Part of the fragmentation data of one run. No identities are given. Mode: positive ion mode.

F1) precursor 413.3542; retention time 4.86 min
{"mzs": [81.0246,83.0404,97.0585,98.0612,107.0449,109.0606,125.0589,126.0633,135.0441,143.0721,153.0586,171.0713,172.0746,189.0842,190.0881,371.1529],
 "intensities": [3,6,36,2,11,4,91,6,6,10,10,43,5,100,7,5]}

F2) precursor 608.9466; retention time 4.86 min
{"mzs": [80.9858,115.0724,117.0528,123.0435,173.1237,174.1278,185.1073,214.1317,231.1738,233.1553,311.2037,369.2490,371.2290,389.2409,427.2991,429.2755,435.3327,439.1952,485.3416,487.3126,601.4252,607.2959,607.3757],
 "intensities": [8,43,25,9,100,10,6,9,19,11,6,13,19,6,7,11,8,7,5,6,6,7,34]}

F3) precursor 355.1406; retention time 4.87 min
{"mzs": [95.0441,97.0244,101.0541,103.0325,107.0459,119.0486,133.0505,133.0653,135.0821,142.9045,160.9184,191.0801,209.0493,215.1159,275.1789,293.1942,355.1411],
 "intensities": [5,7,5,5,5,6,4,6,4,100,9,7,6,4,6,4,97]}

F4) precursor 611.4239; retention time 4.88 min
{"mzs": [101.0542,115.0727,123.0051,173.1237,227.1046,231.1717,357.1366,369.2502,371.2319,383.1308,384.1323,427.2977,429.2835,439.1945,440.1966,495.2604,496.2624,551.3238,552.3248,573.3076,609.3430,609.4582,611.4247],
 "intensities": [1,5,1,11,1,1,1,1,2,3,1,1,1,13,6,7,2,6,2,4,5,2,100]}

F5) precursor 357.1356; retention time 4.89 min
{"mzs": [103.0362,123.0424,123.0792,142.9043,153.0588,155.0347,171.0789,173.0346,173.1029,177.0604,219.1035,271.0764,355.1395,355.2280,355.2729,355.3648,357.1357],
 "intensities": [6,8,7,30,7,6,5,5,5,4,5,5,41,4,18,7,100]}

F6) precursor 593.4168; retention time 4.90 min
{"mzs": [121.0662,123.0024,123.0434,135.0426,137.0993,151.0430,155.0726,158.1220,177.0641,179.0758,195.0709,225.1978,237.0897,278.1754,281.1205,309.3108,310.2943,311.1342,311.2973,313.2217,317.1962,318.9070,327.3219,329.1375,369.1738,377.1940,381.2681,495.2584,531.4289,534.3291,561.3943,562.3892,590.4184,591.3954,591.4659,593.4185],
 "intensities": [5,6,6,5,6,6,4,7,5,5,4,7,14,5,5,7,29,5,11,5,5,6,16,7,7,7,5,6,6,4,6,5,7,16,12,100]}

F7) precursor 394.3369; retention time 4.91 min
{"mzs": [134.0607,135.0641,322.2389,323.2450,324.2482,394.3374],
 "intensities": [14,1,5,4,1,100]}

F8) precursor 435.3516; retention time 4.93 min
{"mzs": [85.0561,89.0154,98.9425,109.0618,123.0039,125.0242,129.0891,133.0501,134.0539,137.0595,151.0633,152.0618,155.0401,165.0626,173.0479,177.0586,179.0387,191.0415,193.0559,209.0525,237.0975,249.1841,250.1880,277.1191,293.1213,295.1373,305.1623,307.1418,331.1768,371.2574,375.1595,377.2553,433.1368,433.2082,433.2499,433.3257],
 "intensities": [29,100,11,20,21,12,10,33,9,13,81,16,13,11,10,9,11,10,18,20,9,10,13,12,11,11,9,10,11,13,9,17,10,10,36,31]}

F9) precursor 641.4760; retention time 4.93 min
{"mzs": [104.9923,111.0386,123.0802,131.0344,137.0239,137.0953,165.0587,197.0491,221.0927,221.1327,237.0869,249.1288,251.1052,253.0878,267.1046,273.1567,277.1575,283.0922,295.1306,309.2630,310.2670,321.1948,323.1314,339.1280,341.1433,351.1624,375.2035,379.2001,383.3109,509.3039,638.4047,638.4763,639.3025,639.3524,639.4766,641.4749],
 "intensities": [1,1,1,1,4,2,1,2,2,1,2,2,2,2,2,1,1,1,1,7,3,3,2,2,3,1,6,2,2,7,2,2,1,3,9,100]}

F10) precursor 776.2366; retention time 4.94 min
{"mzs": [72.9986,91.0136,149.0114,167.0250,223.0401,224.0414,225.0201,239.0725,266.9798,281.0324,284.9920,285.9926,286.9906,297.0657,299.0453,300.0470,301.0439,303.0023,341.0043,355.0576,356.0578,357.0558,358.0563,359.0166,360.0175,361.0155,371.0902,372.0918,373.0733,374.0743,415.0282,429.0807,430.0816,431.0804,445.1134,503.1046],
 "intensities": [5,5,4,13,31,7,15,3,3,5,29,6,3,9,54,14,8,5,5,100,33,18,4,46,15,8,28,9,10,3,5,22,9,6,7,3]}

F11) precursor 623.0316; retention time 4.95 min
{"mzs": [287.9303,289.9264,331.9395,351.9495,353.9440,391.9623,393.9610,413.9707,415.9649,455.9802,457.9763,475.9872,477.9844,478.9863,540.0030,541.0098,558.0131,621.4318,621.4597,623.0325],
 "intensities": [5,5,9,7,4,4,16,13,12,20,5,23,32,5,100,10,28,4,5,95]}

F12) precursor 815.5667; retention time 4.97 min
{"mzs": [80.9847,115.0361,117.0534,145.0884,146.0910,157.0716,157.0887,175.1033,186.0961,215.1223,233.1522,244.1442,291.2015,299.0466,313.1777,389.2436,447.2862,448.2806,503.3159,505.3263,545.3595,563.3771,564.3750,621.4153,622.4224,679.4591,680.4662,735.4835,737.5148,795.5522,812.5436,813.4022,813.4531,813.5286,813.5991,815.5663],
 "intensities": [3,3,10,5,2,3,5,6,6,5,7,2,4,2,2,10,8,2,3,5,2,7,4,7,3,6,3,2,5,4,2,2,2,2,3,100]}

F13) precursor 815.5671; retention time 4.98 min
{"mzs": [99.0381,115.0360,117.0530,145.0888,153.0604,157.0759,157.0889,175.1043,186.0962,215.1231,233.1541,291.2026,309.2708,313.1864,331.1931,389.2427,429.2731,445.2659,446.2739,447.2856,448.2893,503.3183,505.3289,506.3318,561.3581,563.3758,564.3724,621.4207,622.4190,640.9466,679.4596,737.5036,795.5546,813.5037,813.5926,815.5675],
 "intensities": [2,3,5,3,1,2,2,9,7,4,3,2,1,3,2,7,1,2,1,6,1,3,9,2,1,6,2,5,3,2,6,5,3,1,3,100]}

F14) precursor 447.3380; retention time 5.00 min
{"mzs": [94.0231,97.0227,109.0630,121.0295,123.0445,127.0437,133.0658,148.9881,152.0520,167.0201,177.0245,195.0736,203.0826,237.0884,321.1861,360.3115,361.3153,362.3157,365.2205,391.1600,401.2298,402.3675,444.3383,445.3194,447.3383],
 "intensities": [2,1,2,2,3,2,2,3,2,2,3,3,2,3,7,10,4,2,2,2,2,2,2,7,100]}

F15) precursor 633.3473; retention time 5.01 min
{"mzs": [89.0180,97.0219,113.0230,115.0754,117.0527,121.0668,123.0028,171.0677,173.1232,195.1067,217.0838,223.0914,237.0887,263.0926,277.2027,295.0949,295.1368,297.2313,307.1776,311.1313,325.2597,361.2216,369.2829,375.2153,429.2786,501.2404,557.3071,630.4344,630.5057,631.3831,631.4566,633.3468],
 "intensities": [1,1,1,1,1,1,1,1,3,1,1,1,1,1,1,1,1,1,1,1,2,1,1,1,1,1,1,1,1,1,11,100]}

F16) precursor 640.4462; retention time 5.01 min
{"mzs": [115.0720,117.0536,124.0510,139.0386,173.1250,214.1288,231.1720,307.1427,326.2656,369.2538,387.2625,427.2863,429.2720,430.2839,445.3060,487.3235,555.2994,637.4985,638.4300,638.4821,638.5917,640.4462],
 "intensities": [4,3,1,1,9,1,3,1,1,1,1,1,2,1,1,2,1,3,1,1,1,100]}

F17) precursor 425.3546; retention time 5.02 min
{"mzs": [71.0366,81.0242,85.0561,109.0250,119.0434,123.0041,124.0498,125.0948,127.0382,135.0428,137.0215,155.0381,156.0410,157.0697,173.0455,177.0562,179.0378,193.0577,195.0766,219.0779,221.0900,237.0852,238.0915,239.1257,251.0804,251.1074,265.0966,277.1207,293.1181,364.2082,365.1487,383.1509,385.1691,405.2169,423.1863],
 "intensities": [13,26,23,38,3,3,4,3,41,4,8,100,15,3,3,3,3,8,3,4,3,12,3,3,4,3,3,3,3,4,4,4,15,3,4]}

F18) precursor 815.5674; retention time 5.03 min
{"mzs": [99.0369,117.0536,153.1015,157.0726,175.1040,177.0888,186.0979,202.1564,233.1548,273.1685,285.1201,291.2003,313.1884,331.1929,371.2267,389.2404,390.2438,447.2845,497.2677,505.3272,506.3362,507.3350,563.3771,621.4132,640.4475,640.9356,647.4204,679.4605,737.5074,795.5353,812.6089,813.4100,813.4957,813.5879,813.6507,815.5637],
 "intensities": [4,9,3,12,9,4,4,6,4,9,3,4,5,5,4,12,3,12,4,11,4,3,8,14,6,4,3,8,9,4,5,3,5,9,4,100]}

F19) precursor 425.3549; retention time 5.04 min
{"mzs": [71.0371,81.0241,85.0561,109.0242,110.0271,122.0284,123.0010,124.0490,127.0384,127.1108,137.0981,139.0425,139.0761,155.0383,156.0406,163.0390,165.0629,173.0518,179.0417,179.0698,181.0552,183.0314,191.0770,207.0763,221.0907,223.0661,237.0885,251.0993,279.1338,291.1399,295.0959,295.1348,385.1704,423.1941,423.2233,425.3569],
 "intensities": [15,27,23,35,5,2,3,3,41,5,3,4,3,100,15,4,4,8,3,3,2,3,3,2,3,3,7,3,2,2,3,3,6,3,3,3]}

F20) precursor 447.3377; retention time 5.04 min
{"mzs": [123.0051,123.0805,139.0818,148.9888,179.0455,273.1296,279.1404,321.1929,322.2026,323.1939,360.3149,429.2191,445.2368,445.3149,447.3369],
 "intensities": [3,2,1,3,1,1,1,6,1,1,3,1,2,7,100]}

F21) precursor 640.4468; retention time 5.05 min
{"mzs": [115.0726,133.0522,173.1254,174.1275,175.1038,181.0573,231.1734,311.2079,313.1800,335.2009,371.2271,427.2990,445.2987,487.3134,561.3919,637.3815,637.4181,637.5011,638.4436,638.5079,640.4464],
 "intensities": [3,1,7,2,1,1,3,1,1,1,1,1,1,1,1,1,1,3,1,2,100]}

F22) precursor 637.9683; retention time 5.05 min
{"mzs": [115.0720,117.0509,123.0412,133.0509,173.1243,174.1273,177.0596,231.1743,233.1507,311.2016,313.1761,325.2581,327.1861,369.2492,371.2233,429.2742,487.3125,561.3989,621.4243,635.3542,635.4103,635.4787,636.4416],
 "intensities": [63,18,10,9,100,22,8,15,8,9,9,16,7,14,8,17,9,9,14,9,18,17,9]}

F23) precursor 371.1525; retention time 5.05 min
{"mzs": [121.0617,123.0419,141.0229,179.0388,189.1371,255.0953,368.4156,369.2879,369.4174,371.1517],
 "intensities": [7,6,5,5,6,6,53,18,23,100]}

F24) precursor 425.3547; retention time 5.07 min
{"mzs": [71.0370,79.0071,81.0239,85.0562,86.0579,109.0246,110.0274,121.0628,123.0451,127.0387,127.1091,128.0403,137.0222,139.0752,155.0381,156.0427,177.0645,179.0378,193.0914,203.1041,295.1683,423.1890,423.2255,423.3479],
 "intensities": [15,2,27,20,2,44,7,2,3,29,2,5,2,4,100,9,2,2,2,5,2,3,2,3]}

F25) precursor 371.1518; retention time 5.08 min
{"mzs": [111.0077,111.0405,123.0412,124.0498,153.0203,153.0584,181.0536,237.0889,255.0963,324.3155,368.3716,368.4125,369.2935,369.3792,369.4170,371.1528],
 "intensities": [5,5,6,4,4,4,7,5,7,4,5,54,10,5,14,100]}

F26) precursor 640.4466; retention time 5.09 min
{"mzs": [89.0146,97.0214,115.0705,133.0513,165.0624,173.1241,195.0813,209.1052,223.1041,239.1344,243.1546,251.1088,267.0970,309.2620,310.2521,325.2595,326.2516,327.1850,371.2265,375.2025,393.2754,440.3318,443.3290,445.3083,637.3470,637.4910,638.3936,638.4656,638.5096,640.4465],
 "intensities": [5,3,3,10,3,12,3,3,3,4,3,3,3,11,3,3,3,5,4,3,3,3,3,3,4,8,3,4,4,100]}

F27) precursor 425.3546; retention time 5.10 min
{"mzs": [71.0373,81.0239,82.0280,85.0565,109.0247,110.0285,127.0384,127.1111,128.0411,155.0382,156.0423,173.0497],
 "intensities": [12,30,3,14,40,3,36,3,2,100,8,3]}

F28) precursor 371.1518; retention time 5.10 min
{"mzs": [95.0422,109.0597,123.0058,123.0416,127.0353,133.0689,145.0744,151.0435,169.0564,179.0750,223.0678,237.0910,368.4138,369.2820,369.3422,369.3795,369.4183,371.1512],
 "intensities": [3,5,3,5,3,4,3,4,3,3,4,3,13,7,3,4,11,100]}

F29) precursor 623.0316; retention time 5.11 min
{"mzs": [204.9477,289.9274,331.9423,351.9462,352.9326,353.9446,393.9614,395.9597,411.9713,413.9663,415.9626,455.9833,457.9813,475.9885,477.9825,478.9863,540.0031,541.0051,558.0150,559.0183,623.0316],
 "intensities": [4,5,7,6,4,4,21,5,4,17,12,17,7,19,36,5,88,14,32,5,100]}

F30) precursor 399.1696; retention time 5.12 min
{"mzs": [83.0374,97.0582,101.0151,109.0643,121.0250,123.0431,124.0524,142.9052,148.0420,160.9174,163.1174,177.0642,195.0697,197.0524,203.0835,209.0567,221.0918,237.0846,267.1042,319.2100,399.1675],
 "intensities": [4,4,3,3,4,4,4,24,3,3,3,2,5,3,2,3,3,3,4,6,100]}

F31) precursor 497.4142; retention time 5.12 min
{"mzs": [95.0427,97.0199,109.0605,115.0338,119.0451,121.0623,123.0441,124.0489,133.0648,143.0538,155.0363,177.0582,181.0540,184.0458,191.0406,195.0334,196.0724,221.0855,234.1325,235.1079,251.0661,263.1082,291.1425,297.2265,298.2233,369.1803,494.2295,495.2821,495.4248,497.4121],
 "intensities": [3,4,4,3,3,4,4,5,5,3,3,3,4,3,3,2,3,2,2,2,5,2,3,17,3,2,3,3,6,100]}

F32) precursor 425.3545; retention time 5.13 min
{"mzs": [71.0376,81.0238,82.0268,85.0561,109.0244,110.0284,127.0382,128.0424,155.0381,156.0412,173.0522],
 "intensities": [9,29,2,16,38,3,36,3,100,9,4]}

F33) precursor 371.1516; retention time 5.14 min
{"mzs": [100.0338,109.0234,137.0250,169.0578,179.0407,183.0371,209.0464,210.0573,368.4169,369.2893,369.3759,369.4128,371.1511],
 "intensities": [4,6,5,5,4,4,3,3,21,8,6,7,100]}

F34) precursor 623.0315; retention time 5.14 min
{"mzs": [269.9164,287.9309,289.9272,331.9381,351.9469,393.9604,395.9584,413.9693,415.9622,455.9780,475.9882,477.9843,478.9823,494.0016,540.0014,541.0012,558.0125,559.0212,623.0326],
 "intensities": [5,5,6,14,8,19,4,12,13,15,17,29,4,4,84,8,28,6,100]}

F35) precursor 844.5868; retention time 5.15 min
{"mzs": [99.0349,115.0364,117.0526,157.0737,157.0924,175.1021,186.0943,206.1179,215.1219,233.1529,273.1693,291.1976,313.1837,331.2010,387.2254,389.2418,447.2876,448.2894,487.3207,503.3086,505.3315,506.3418,507.3314,563.3787,564.3773,621.4194,622.4257,677.4464,679.4620,680.4670,737.5063,738.5192,795.5583,796.5440,841.6051,844.5895],
 "intensities": [3,4,17,4,7,14,4,2,8,11,3,3,4,5,3,9,11,4,3,3,8,4,3,13,3,10,4,3,11,7,11,3,5,2,2,100]}

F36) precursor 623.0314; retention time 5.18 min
{"mzs": [289.9246,290.9112,311.9305,331.9416,333.9353,351.9484,353.9427,393.9608,413.9652,415.9637,455.9801,457.9771,475.9864,477.9836,540.0021,541.0054,558.0137,559.0178,623.0320],
 "intensities": [5,4,4,8,3,6,5,14,13,10,15,4,17,31,86,11,23,5,100]}

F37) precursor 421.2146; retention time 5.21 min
{"mzs": [81.0244,85.0550,95.0422,109.0246,127.0380,155.0395,341.2532,342.2585,419.2299],
 "intensities": [9,3,2,12,9,17,100,22,4]}

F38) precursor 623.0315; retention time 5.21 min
{"mzs": [287.9319,289.9244,291.9202,329.9424,331.9397,351.9456,353.9455,373.9551,393.9612,413.9683,415.9627,455.9819,457.9817,475.9915,477.9840,478.9898,540.0027,541.0103,558.0120,559.0175,621.4453,623.0315],
 "intensities": [4,7,5,4,11,7,5,5,22,14,14,19,7,20,45,8,99,9,34,5,6,100]}

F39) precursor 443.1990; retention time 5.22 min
{"mzs": [109.0236,121.0597,123.0426,124.0486,127.0374,132.0653,137.0612,142.9041,144.9040,160.9204,181.0503,183.0354,237.0883,255.1049,259.0988,291.1407,319.2065,323.2367,363.2380,364.2377,441.2419,441.3128,443.1979],
 "intensities": [1,1,1,2,1,1,2,20,1,1,1,1,2,1,1,2,2,1,8,1,1,1,100]}

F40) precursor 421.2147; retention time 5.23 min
{"mzs": [81.0240,109.0246,123.0065,127.0393,155.0384,341.2538,342.2595,343.2627,419.2343],
 "intensities": [9,16,2,6,21,100,20,2,4]}

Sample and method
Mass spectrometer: impact HD
Sample: run type: medium control; extract: methanol; C18 solid phase extraction; material: culture supernatant (exometabolome)
Dataset: Pseudo-nitzschia multistriata
